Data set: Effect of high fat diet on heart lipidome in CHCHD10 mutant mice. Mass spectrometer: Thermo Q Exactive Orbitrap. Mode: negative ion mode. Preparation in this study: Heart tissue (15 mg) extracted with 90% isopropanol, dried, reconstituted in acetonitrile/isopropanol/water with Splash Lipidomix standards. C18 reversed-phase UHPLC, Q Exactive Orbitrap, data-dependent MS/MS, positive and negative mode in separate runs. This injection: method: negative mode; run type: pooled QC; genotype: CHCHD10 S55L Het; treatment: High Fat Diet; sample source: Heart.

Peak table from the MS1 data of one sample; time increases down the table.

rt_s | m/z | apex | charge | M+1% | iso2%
1315 | 720.5767 | 2.7e5 | 1 | 44 | 12
1315 | 694.5923 | 9.3e4 | - | - | -
1316 | 792.6444 | 1.0e5 | - | - | -
1317 | 902.6872 | 9.5e4 | - | - | -
1317 | 879.6997 | 9.4e4 | 1 | 37 | -
1318 | 632.5965 | 2.5e5 | 1 | 52 | -
1319 | 746.5929 | 3.8e5 | 1 | 57 | 16
1319 | 970.6662 | 8.6e4 | 1 | 58 | -
1319 | 846.6581 | 7.5e5 | 1 | 58 | 46
1319 | 862.7101 | 5.6e5 | 1 | 28 | 8
1319 | 924.6762 | 3.9e5 | 1 | 64 | 24
1319 | 792.5835 | 3.8e5 | 1 | 62 | 22
1319 | 810.6841 | 1.0e5 | 1 | 49 | -
1319 | 992.6631 | 8.3e4 | 1 | 48 | -
1320 | 826.6342 | 2.2e5 | 1 | 56 | 20
1321 | 751.5675 | 7.0e5 | 1 | 57 | 18
1321 | 705.5768 | 5.3e5 | 1 | 57 | -
1321 | 875.6839 | 2.3e5 | - | - | -
1321 | 941.7002 | 1.5e5 | 1 | 66 | -
1321 | 1060.7695 | 9.4e4 | - | - | -
1322 | 1005.7726 | 9.6e4 | - | - | -
1323 | 640.5914 | 3.5e5 | - | - | -
1324 | 1094.7259 | 1.4e5 | - | - | -
1324 | 754.6577 | 8.4e4 | 1 | 49 | -
1324 | 1123.7803 | 4.0e5 | 1 | 70 | -
1324 | 1391.9030 | 8.2e4 | - | - | -
1325 | 1077.7357 | 1.7e5 | 1 | 60 | 20
1325 | 848.6763 | 2.4e5 | - | - | -
1325 | 986.7592 | 8.8e4 | 1 | 79 | -
1326 | 767.5426 | 3.0e5 | 1 | 32 | -
1326 | 854.5917 | 2.7e5 | 1 | 65 | -
1326 | 983.7333 | 1.6e5 | - | - | -
1326 | 1059.7645 | 1.2e5 | - | - | -
1326 | 745.6308 | 1.2e5 | 1 | 48 | -
1326 | 746.5142 | 8.8e4 | 1 | 72 | -
1326 | 878.5926 | 8.4e4 | - | - | -
1327 | 1149.7960 | 2.4e5 | 1 | 69 | -
1327 | 1125.7887 | 1.3e5 | - | - | -
1327 | 1095.7290 | 9.4e4 | - | - | -
1327 | 600.8966 | 8.9e4 | - | - | -
